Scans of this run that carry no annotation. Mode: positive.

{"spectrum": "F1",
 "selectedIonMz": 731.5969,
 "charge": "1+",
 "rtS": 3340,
 "mz": [184.010, 185.015, 466.499, 477.415, 585.602, 586.986, 590.754, 607.605, 608.652, 621.538, 654.717, 671.705, 672.620, 688.695, 712.833, 713.740],
 "intensity": [62, 2, 2, 2, 26, 2, 14, 100, 2, 1, 2, 1, 3, 2, 1, 11]}

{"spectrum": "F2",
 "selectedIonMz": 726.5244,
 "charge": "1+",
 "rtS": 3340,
 "mz": [91.053, 93.069, 95.084, 97.063, 105.068, 107.084, 109.100, 117.068, 119.084, 120.087, 121.099, 129.053, 131.084, 133.099, 134.102, 147.114, 171.114, 203.176, 204.179, 266.281, 267.283, 270.226, 361.268, 362.271, 363.274, 364.255, 365.259, 366.261],
 "intensity": [21, 15, 21, 7, 14, 14, 8, 9, 26, 13, 16, 25, 13, 16, 8, 9, 8, 25, 21, 26, 28, 8, 51, 100, 73, 34, 44, 20]}

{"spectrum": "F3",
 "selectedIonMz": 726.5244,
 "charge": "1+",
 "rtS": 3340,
 "mz": [186.164, 270.308, 331.025, 361.280, 362.296, 363.250, 364.328, 365.328, 366.359, 411.145, 438.390, 555.179, 627.569, 628.654, 629.727, 647.546, 666.661, 667.624, 668.511, 707.430, 708.497],
 "intensity": [4, 8, 8, 21, 25, 22, 43, 72, 30, 3, 6, 7, 19, 15, 5, 3, 13, 30, 8, 95, 100]}

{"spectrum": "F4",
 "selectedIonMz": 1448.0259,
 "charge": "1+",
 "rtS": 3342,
 "mz": [361.311, 364.291, 484.320, 565.562, 583.578, 693.431, 704.664, 706.689, 718.644, 719.454, 720.745, 724.498, 725.384, 730.727, 742.699, 743.602, 744.690, 756.898, 758.614, 868.698, 927.690, 946.883],
 "intensity": [13, 23, 4, 1, 10, 1, 5, 8, 9, 1, 1, 100, 3, 4, 4, 2, 8, 2, 1, 1, 1, 13]}

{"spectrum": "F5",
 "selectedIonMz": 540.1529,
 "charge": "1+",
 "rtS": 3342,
 "mz": [149.042, 150.041, 151.039, 167.053, 169.049, 221.081, 223.076, 225.056, 227.036, 281.046, 282.047, 283.043, 284.044, 285.041, 299.057, 300.057, 301.054, 302.055, 303.051, 330.957, 345.008, 346.968, 347.969, 348.966, 361.020, 363.017, 417.027, 419.026],
 "intensity": [84, 20, 58, 17, 9, 8, 12, 9, 9, 19, 22, 73, 29, 29, 26, 27, 100, 35, 40, 6, 7, 30, 17, 28, 9, 9, 7, 16]}

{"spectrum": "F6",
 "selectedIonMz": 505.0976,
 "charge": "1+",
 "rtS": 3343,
 "mz": [147.063, 149.042, 150.041, 151.039, 167.053, 169.049, 221.081, 222.081, 223.077, 239.091, 281.047, 282.049, 283.044, 299.057, 300.057, 301.054, 328.959, 341.017, 343.010, 344.972, 345.973, 346.969, 359.022, 360.019, 361.021, 415.027, 416.029, 417.027],
 "intensity": [8, 100, 13, 28, 16, 5, 12, 4, 6, 5, 27, 11, 33, 38, 15, 41, 7, 4, 13, 12, 9, 35, 4, 5, 14, 5, 6, 42]}

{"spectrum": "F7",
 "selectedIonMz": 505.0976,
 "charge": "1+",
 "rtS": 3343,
 "mz": [148.121, 221.060, 222.136, 223.072, 281.016, 282.051, 283.003, 284.108, 299.006, 300.136, 301.066, 341.050, 342.010, 343.063, 415.147, 416.168, 417.077, 458.431],
 "intensity": [1, 9, 5, 10, 78, 37, 100, 2, 3, 1, 2, 9, 4, 18, 11, 12, 54, 1]}

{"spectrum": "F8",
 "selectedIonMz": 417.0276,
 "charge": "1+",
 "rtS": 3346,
 "mz": [126.954, 132.832, 190.186, 228.067, 253.169, 253.305, 326.954, 327.964, 328.959, 344.971, 345.972, 346.968, 347.967, 380.270, 380.298, 401.000, 417.028],
 "intensity": [3, 3, 3, 3, 3, 3, 7, 4, 29, 18, 17, 100, 14, 2, 3, 3, 92]}

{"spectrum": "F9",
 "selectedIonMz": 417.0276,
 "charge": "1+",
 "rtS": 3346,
 "mz": [156.804, 284.168, 326.948, 327.984, 329.029, 329.997, 345.114, 399.863, 401.063],
 "intensity": [1, 1, 32, 40, 100, 32, 3, 3, 2]}

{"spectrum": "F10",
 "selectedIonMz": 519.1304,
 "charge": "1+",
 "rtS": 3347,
 "mz": [92.030, 107.049, 135.116, 147.063, 149.043, 167.052, 171.175, 180.977, 213.272, 221.081, 223.061, 225.039, 230.131, 239.092, 273.765, 281.047, 296.909, 299.057, 321.288, 326.963, 327.962, 341.014, 344.971, 359.022, 381.904, 415.031, 416.123, 451.392],
 "intensity": [3, 3, 3, 5, 73, 16, 3, 3, 3, 11, 8, 8, 3, 5, 3, 87, 3, 100, 3, 7, 3, 11, 40, 12, 3, 26, 3, 3]}

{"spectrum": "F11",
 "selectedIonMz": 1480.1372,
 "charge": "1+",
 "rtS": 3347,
 "mz": [718.659, 719.647, 720.602, 732.669, 733.703, 734.690, 735.659, 736.602, 744.694, 745.660, 746.659, 748.671, 749.666, 758.652, 759.710, 760.659, 761.624, 762.647, 774.676, 775.675, 901.707, 902.694, 918.676, 943.697, 944.707, 945.756, 1420.204, 1421.175],
 "intensity": [90, 100, 19, 9, 12, 19, 18, 5, 28, 32, 7, 3, 3, 3, 5, 55, 67, 13, 14, 13, 4, 3, 3, 6, 12, 3, 9, 4]}

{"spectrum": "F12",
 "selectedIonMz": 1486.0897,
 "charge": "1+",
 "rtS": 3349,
 "mz": [692.658, 717.505, 718.600, 719.470, 732.566, 742.597, 743.459, 744.640, 756.879, 758.637, 760.851, 761.706, 762.818, 767.699, 768.609, 769.703, 770.626, 782.617, 784.734, 794.751, 803.573, 808.663, 853.698, 892.808, 901.938, 927.906, 951.798, 1427.078],
 "intensity": [4, 3, 69, 3, 14, 36, 2, 56, 4, 10, 11, 17, 10, 6, 100, 5, 2, 11, 2, 8, 4, 3, 2, 3, 7, 6, 13, 5]}

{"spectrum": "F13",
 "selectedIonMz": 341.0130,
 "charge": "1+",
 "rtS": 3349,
 "mz": [91.056, 109.143, 126.045, 142.990, 199.209, 224.830, 294.312, 324.982, 325.983, 326.954, 341.013],
 "intensity": [2, 1, 1, 1, 1, 1, 1, 73, 2, 1, 100]}

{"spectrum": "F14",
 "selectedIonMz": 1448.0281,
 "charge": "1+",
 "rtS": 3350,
 "mz": [362.308, 364.335, 365.401, 583.538, 690.680, 704.754, 705.863, 706.698, 707.797, 716.770, 718.676, 719.605, 724.590, 725.552, 726.530, 730.757, 734.623, 744.600, 745.748, 746.609, 758.817, 759.864, 760.587, 774.772, 927.573, 946.776, 947.848, 948.946],
 "intensity": [9, 45, 18, 13, 37, 12, 15, 38, 14, 10, 26, 7, 66, 100, 63, 8, 34, 66, 25, 8, 15, 7, 25, 8, 11, 12, 28, 16]}

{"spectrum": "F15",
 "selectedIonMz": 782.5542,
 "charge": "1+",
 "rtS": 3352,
 "mz": [95.084, 109.100, 123.115, 146.980, 184.070, 239.233, 265.248, 441.231, 467.246, 478.321, 504.338, 577.510, 599.491, 723.482, 782.555],
 "intensity": [2, 2, 1, 100, 14, 2, 3, 3, 4, 1, 1, 43, 52, 11, 3]}

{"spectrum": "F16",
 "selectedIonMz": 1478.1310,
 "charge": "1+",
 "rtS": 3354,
 "mz": [716.756, 717.742, 718.632, 719.690, 732.629, 734.618, 744.599, 748.664, 758.740, 760.626, 761.646, 774.638, 775.533, 803.767, 845.701, 884.665, 901.654, 917.770, 943.645, 1419.192],
 "intensity": [2, 4, 100, 2, 9, 13, 24, 2, 3, 66, 3, 13, 1, 1, 1, 1, 3, 2, 9, 6]}

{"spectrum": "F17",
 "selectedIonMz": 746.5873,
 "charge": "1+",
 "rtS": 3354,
 "mz": [184.015, 185.000, 186.030, 386.228, 481.346, 482.461, 483.539, 605.587, 623.624, 703.511, 704.495],
 "intensity": [100, 21, 7, 2, 2, 1, 1, 4, 1, 21, 2]}

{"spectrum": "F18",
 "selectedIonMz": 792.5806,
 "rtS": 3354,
 "mz": [184.069, 262.251, 443.089, 467.530, 478.233, 484.526, 506.600, 526.473, 527.124, 552.458, 600.772, 607.628, 609.642, 612.681, 614.754, 630.672, 651.665, 694.637, 733.621, 774.555],
 "intensity": [100, 18, 1, 2, 2, 2, 1, 7, 2, 5, 5, 6, 1, 30, 2, 23, 9, 2, 27, 3]}

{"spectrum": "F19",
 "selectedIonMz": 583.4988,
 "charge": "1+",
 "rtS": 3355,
 "mz": [171.152, 199.108, 257.184, 277.279, 279.306, 283.336, 401.208, 509.441, 526.868, 528.314],
 "intensity": [11, 68, 12, 36, 100, 31, 13, 15, 9, 6]}

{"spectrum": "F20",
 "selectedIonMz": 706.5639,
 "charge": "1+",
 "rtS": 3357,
 "mz": [184.005, 184.980, 266.241, 267.288, 268.227, 420.431, 561.582, 583.596, 663.525],
 "intensity": [100, 2, 58, 6, 3, 3, 4, 11, 1]}

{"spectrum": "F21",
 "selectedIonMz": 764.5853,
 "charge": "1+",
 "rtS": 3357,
 "mz": [124.998, 127.002, 146.980, 184.071, 185.074, 186.075, 187.078, 188.079],
 "intensity": [3, 1, 1, 100, 42, 46, 11, 2]}

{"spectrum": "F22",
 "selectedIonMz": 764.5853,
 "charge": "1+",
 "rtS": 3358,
 "mz": [167.108, 180.203, 184.022, 185.015, 186.012, 390.459, 478.344, 482.652, 498.526, 503.435, 509.367, 523.617, 624.804, 666.653, 705.659, 706.564, 722.523, 736.553, 746.642],
 "intensity": [2, 1, 100, 39, 62, 2, 3, 2, 3, 3, 3, 6, 1, 5, 39, 4, 2, 2, 9]}

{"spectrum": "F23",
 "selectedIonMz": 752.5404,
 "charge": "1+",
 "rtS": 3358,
 "mz": [91.053, 92.056, 93.069, 94.072, 95.084, 96.087, 105.068, 106.072, 107.084, 109.100, 117.068, 119.084, 120.087, 121.099, 129.053, 131.084, 133.099, 135.115, 145.099, 147.114, 266.280, 267.283, 292.295, 293.299, 362.272, 387.284, 388.287, 389.290],
 "intensity": [100, 26, 87, 23, 82, 26, 58, 23, 58, 37, 26, 85, 29, 50, 35, 32, 46, 23, 25, 24, 54, 47, 45, 45, 23, 32, 67, 40]}

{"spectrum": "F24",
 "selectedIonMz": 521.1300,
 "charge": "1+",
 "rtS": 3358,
 "mz": [95.084, 105.868, 141.148, 149.042, 175.996, 204.207, 252.265, 264.264, 265.268, 279.907, 282.274, 283.278, 299.057, 301.055, 311.937, 502.479],
 "intensity": [6, 5, 5, 8, 5, 4, 12, 100, 57, 4, 20, 7, 8, 8, 5, 5]}

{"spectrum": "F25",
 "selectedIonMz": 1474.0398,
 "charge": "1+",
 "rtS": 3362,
 "mz": [706.901, 707.879, 714.811, 716.609, 718.737, 730.609, 731.659, 732.881, 734.666, 740.694, 742.695, 744.720, 745.735, 746.844, 751.596, 758.769, 760.579, 761.470, 768.683, 769.690, 770.603, 772.688, 774.776, 899.720, 925.738, 927.756, 943.715, 1416.398],
 "intensity": [7, 7, 5, 100, 7, 24, 4, 6, 17, 4, 6, 27, 23, 9, 5, 6, 79, 6, 15, 16, 5, 3, 18, 9, 4, 4, 6, 5]}

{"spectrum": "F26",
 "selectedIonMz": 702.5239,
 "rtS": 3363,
 "mz": [147.937, 167.022, 184.069, 187.032, 337.269, 338.272, 339.275, 360.911, 365.260, 366.260, 525.148, 568.409, 569.385, 570.688, 592.609, 622.102, 684.511],
 "intensity": [4, 5, 14, 4, 52, 100, 54, 5, 13, 13, 5, 4, 6, 5, 5, 4, 5]}

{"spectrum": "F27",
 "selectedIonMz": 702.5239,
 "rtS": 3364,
 "mz": [268.279, 337.376, 338.296, 339.302, 362.196, 364.226, 365.241, 366.297, 390.340, 391.294, 392.194, 460.313, 489.451, 561.560, 604.572, 644.670, 674.087, 684.626, 685.492],
 "intensity": [4, 21, 33, 6, 3, 77, 100, 88, 9, 15, 2, 1, 3, 13, 1, 3, 2, 68, 1]}

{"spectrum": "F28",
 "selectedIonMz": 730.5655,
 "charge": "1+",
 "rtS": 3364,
 "mz": [183.946, 259.141, 390.149, 463.344, 464.286, 489.305, 490.136, 491.356, 610.599, 624.958, 632.651],
 "intensity": [4, 11, 4, 11, 8, 7, 25, 10, 14, 4, 100]}

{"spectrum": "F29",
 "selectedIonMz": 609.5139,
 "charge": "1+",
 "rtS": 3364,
 "mz": [131.161, 135.038, 149.095, 175.187, 184.988, 199.211, 211.120, 222.969, 237.203, 247.282, 269.272, 279.273, 285.224, 287.268, 305.337, 311.314, 341.225, 343.238, 399.361, 419.406, 441.414, 451.459, 481.714, 507.294, 525.569, 527.563, 535.669, 591.655],
 "intensity": [12, 14, 15, 13, 9, 9, 9, 9, 15, 17, 15, 100, 22, 17, 38, 10, 8, 10, 14, 9, 8, 9, 8, 9, 10, 12, 47, 13]}

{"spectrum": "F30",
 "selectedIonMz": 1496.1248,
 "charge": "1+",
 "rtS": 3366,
 "mz": [479.291, 732.544, 734.591, 735.577, 736.638, 748.638, 749.633, 750.721, 760.580, 761.594, 762.625, 774.733, 775.727, 776.512, 820.708, 821.471, 845.677, 846.668, 885.538, 917.755, 918.787, 919.803, 943.644, 944.726, 1435.212, 1436.207],
 "intensity": [1, 1, 86, 100, 17, 17, 14, 3, 75, 86, 26, 13, 14, 3, 1, 2, 1, 1, 2, 4, 4, 4, 4, 12, 2, 12]}

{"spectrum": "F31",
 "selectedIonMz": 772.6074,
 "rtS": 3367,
 "mz": [184.045, 185.013, 186.074, 383.262, 386.287, 412.307, 463.269, 481.204, 504.382, 507.229, 609.700, 631.531, 649.567, 713.633, 729.534, 730.658, 754.498],
 "intensity": [89, 16, 4, 1, 5, 4, 1, 2, 2, 2, 1, 18, 4, 3, 100, 1, 1]}

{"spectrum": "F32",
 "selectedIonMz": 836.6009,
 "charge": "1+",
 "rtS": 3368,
 "mz": [184.071, 199.017, 208.028, 208.996, 224.769, 341.420, 507.412, 556.370, 639.543, 749.586],
 "intensity": [100, 7, 8, 23, 4, 8, 29, 28, 4, 31]}

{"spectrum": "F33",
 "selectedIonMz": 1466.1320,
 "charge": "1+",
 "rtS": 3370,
 "mz": [628.767, 667.314, 706.596, 721.519, 733.072, 745.683, 760.680, 763.945, 901.752, 918.903, 1143.903, 1319.886, 1407.265, 1443.696, 1450.970],
 "intensity": [14, 4, 74, 4, 5, 7, 100, 21, 4, 18, 6, 12, 11, 12, 4]}

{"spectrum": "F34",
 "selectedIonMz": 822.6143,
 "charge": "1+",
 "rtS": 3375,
 "mz": [184.126, 185.031, 418.203, 502.237, 507.293, 566.365, 639.585, 640.433, 642.709, 688.533, 698.729, 736.243, 737.407, 763.407, 764.632, 779.571, 805.984],
 "intensity": [47, 7, 6, 5, 9, 5, 100, 16, 4, 3, 4, 15, 4, 59, 8, 11, 10]}

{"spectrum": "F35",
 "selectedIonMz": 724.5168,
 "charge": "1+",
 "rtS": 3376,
 "mz": [91.053, 93.069, 95.084, 97.063, 105.068, 107.084, 109.100, 117.068, 119.084, 121.099, 129.053, 131.084, 133.099, 135.115, 145.099, 146.979, 147.115, 157.099, 159.115, 161.130, 171.114, 175.145, 185.130, 203.176, 266.280, 269.222, 361.268, 364.256],
 "intensity": [12, 9, 12, 5, 10, 8, 5, 6, 16, 10, 13, 8, 11, 5, 5, 4, 6, 6, 3, 4, 5, 4, 4, 20, 20, 9, 100, 40]}

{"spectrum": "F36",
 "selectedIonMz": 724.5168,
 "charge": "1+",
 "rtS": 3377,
 "mz": [266.315, 361.292, 364.271, 583.646, 600.599, 706.565],
 "intensity": [2, 31, 100, 2, 2, 14]}

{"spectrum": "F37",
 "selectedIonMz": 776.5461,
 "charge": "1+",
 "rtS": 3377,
 "mz": [91.053, 93.069, 95.084, 97.100, 103.936, 105.068, 107.084, 109.100, 117.068, 119.084, 121.099, 131.083, 133.099, 135.115, 145.099, 147.114, 157.098, 159.115, 161.129, 184.070, 185.074, 187.146, 198.085, 199.088, 292.295, 310.306, 387.284, 390.271],
 "intensity": [7, 7, 6, 1, 1, 5, 5, 4, 3, 6, 6, 5, 4, 4, 4, 4, 1, 3, 2, 37, 3, 2, 5, 2, 15, 2, 100, 20]}

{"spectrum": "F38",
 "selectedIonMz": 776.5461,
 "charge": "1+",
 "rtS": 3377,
 "mz": [184.022, 198.122, 292.343, 387.275, 390.270, 391.320, 591.982, 597.279, 635.721, 733.669, 758.705],
 "intensity": [6, 3, 3, 30, 100, 11, 3, 2, 2, 6, 7]}

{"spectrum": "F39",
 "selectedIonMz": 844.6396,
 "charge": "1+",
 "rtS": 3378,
 "mz": [186.958, 502.768, 603.462, 606.368, 633.518, 662.820, 709.478, 753.531, 757.462, 778.802, 785.704, 816.556],
 "intensity": [4, 29, 10, 11, 7, 4, 25, 7, 15, 11, 100, 14]}

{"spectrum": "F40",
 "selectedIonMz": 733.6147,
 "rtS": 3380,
 "mz": [184.095, 269.023, 292.280, 293.327, 357.136, 372.257, 424.784, 428.527, 435.302, 446.344, 473.464, 505.067, 536.352, 537.470, 587.668, 609.558, 612.286, 635.496, 691.686, 733.619],
 "intensity": [20, 4, 31, 7, 5, 8, 2, 2, 4, 7, 2, 2, 4, 3, 4, 6, 2, 2, 6, 100]}

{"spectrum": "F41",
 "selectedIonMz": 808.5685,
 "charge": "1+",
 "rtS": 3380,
 "mz": [95.084, 109.099, 121.099, 135.115, 146.979, 184.070, 247.238, 265.248, 467.246, 504.336, 526.318, 603.525, 625.507, 749.497, 808.570],
 "intensity": [2, 1, 1, 1, 100, 32, 1, 5, 7, 2, 1, 44, 84, 22, 8]}

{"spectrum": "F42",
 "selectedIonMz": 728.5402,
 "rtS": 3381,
 "mz": [90.125, 100.036, 100.041, 117.946, 146.979, 184.070, 206.050, 271.099, 337.268, 338.272, 339.275, 390.266, 391.229, 391.271, 392.276, 411.964, 420.960, 454.703, 464.931, 523.501, 545.484, 554.920, 570.240, 587.521, 669.472, 728.547],
 "intensity": [4, 3, 3, 3, 29, 18, 4, 3, 39, 56, 31, 6, 4, 5, 4, 3, 4, 3, 3, 39, 11, 3, 3, 28, 100, 33]}

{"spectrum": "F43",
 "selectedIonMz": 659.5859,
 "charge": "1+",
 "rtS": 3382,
 "mz": [91.053, 93.069, 95.084, 97.100, 99.079, 105.068, 107.084, 109.100, 111.115, 119.084, 121.099, 123.115, 125.094, 133.099, 135.115, 137.130, 139.110, 147.115, 149.130, 151.146, 161.130, 175.146, 189.161, 205.191, 219.207, 267.265, 301.284, 659.588],
 "intensity": [5, 16, 100, 30, 4, 4, 14, 63, 13, 3, 27, 29, 9, 8, 22, 10, 3, 9, 7, 4, 7, 5, 3, 5, 4, 5, 5, 55]}

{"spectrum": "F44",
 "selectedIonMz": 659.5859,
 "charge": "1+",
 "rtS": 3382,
 "mz": [125.127, 161.149, 207.226, 245.308, 249.114, 257.246, 275.082, 301.323, 319.298, 347.302, 375.389, 585.481, 616.037, 643.027],
 "intensity": [18, 15, 41, 25, 50, 41, 14, 68, 42, 35, 6, 100, 12, 31]}

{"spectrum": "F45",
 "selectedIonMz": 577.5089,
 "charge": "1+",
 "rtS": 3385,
 "mz": [93.069, 95.084, 97.100, 99.079, 107.084, 109.100, 111.079, 111.115, 121.099, 123.115, 125.094, 125.130, 135.115, 137.131, 139.110, 149.130, 151.146, 153.125, 163.146, 165.161, 167.140, 177.161, 179.176, 221.223, 239.233, 247.238, 265.248, 577.510],
 "intensity": [5, 47, 20, 1, 6, 31, 1, 10, 18, 15, 1, 2, 19, 7, 1, 8, 5, 3, 3, 4, 1, 1, 1, 2, 13, 8, 21, 100]}

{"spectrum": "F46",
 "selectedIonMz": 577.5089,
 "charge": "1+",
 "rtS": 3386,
 "mz": [121.043, 123.064, 135.139, 137.067, 149.163, 151.130, 153.120, 163.087, 165.209, 177.147, 179.150, 187.090, 221.173, 237.297, 239.179, 240.050, 247.162, 265.195, 266.178, 321.310, 503.607, 521.489],
 "intensity": [3, 4, 6, 5, 5, 5, 2, 2, 4, 2, 5, 2, 4, 2, 41, 2, 17, 100, 3, 20, 12, 4]}

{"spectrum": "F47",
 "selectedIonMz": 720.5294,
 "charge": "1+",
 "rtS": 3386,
 "mz": [184.022, 185.024, 186.046, 577.611, 578.591, 579.577, 580.434],
 "intensity": [28, 7, 2, 9, 14, 100, 1]}

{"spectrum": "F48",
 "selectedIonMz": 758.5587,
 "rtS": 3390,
 "mz": [178.161, 182.169, 183.950, 198.131, 292.225, 293.175, 294.271, 423.416, 428.333, 446.275, 596.610, 604.819, 610.342, 612.655, 613.489, 620.522, 633.536, 634.573, 635.771, 636.782, 650.567, 661.021, 684.684, 739.842, 741.928],
 "intensity": [4, 4, 21, 3, 100, 11, 17, 6, 2, 8, 9, 8, 2, 13, 3, 4, 8, 85, 4, 4, 4, 9, 5, 3, 2]}

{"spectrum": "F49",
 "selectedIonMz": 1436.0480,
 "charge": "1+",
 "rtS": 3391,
 "mz": [577.462, 690.674, 718.376, 730.651, 733.807, 918.628],
 "intensity": [100, 21, 92, 12, 9, 5]}

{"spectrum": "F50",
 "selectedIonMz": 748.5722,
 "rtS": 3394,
 "mz": [184.036, 185.013, 186.049, 198.015, 364.179, 412.379, 467.373, 473.127, 496.532, 565.424, 586.555, 603.659, 625.603, 626.353, 650.799, 651.595, 705.677],
 "intensity": [29, 6, 4, 2, 3, 2, 2, 2, 5, 3, 6, 4, 100, 3, 8, 6, 11]}

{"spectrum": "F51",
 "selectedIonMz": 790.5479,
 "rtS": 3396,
 "mz": [184.026, 185.078, 186.034, 186.967, 404.335, 591.572, 605.592, 606.288, 649.547, 667.605, 692.736, 731.520, 747.605],
 "intensity": [23, 9, 9, 3, 1, 1, 100, 3, 3, 1, 2, 38, 6]}

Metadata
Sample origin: Homo sapiens
Instrument: LTQ Orbitrap Velos
Preparation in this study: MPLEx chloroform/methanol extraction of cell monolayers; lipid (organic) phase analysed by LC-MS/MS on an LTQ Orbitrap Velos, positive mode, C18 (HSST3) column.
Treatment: pandemic H1N1 influenza virus (Cal04)
Material: cultured lung cells, lipid extract
Extract: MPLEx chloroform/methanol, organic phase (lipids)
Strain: Calu-3
Time: 48 h
Method: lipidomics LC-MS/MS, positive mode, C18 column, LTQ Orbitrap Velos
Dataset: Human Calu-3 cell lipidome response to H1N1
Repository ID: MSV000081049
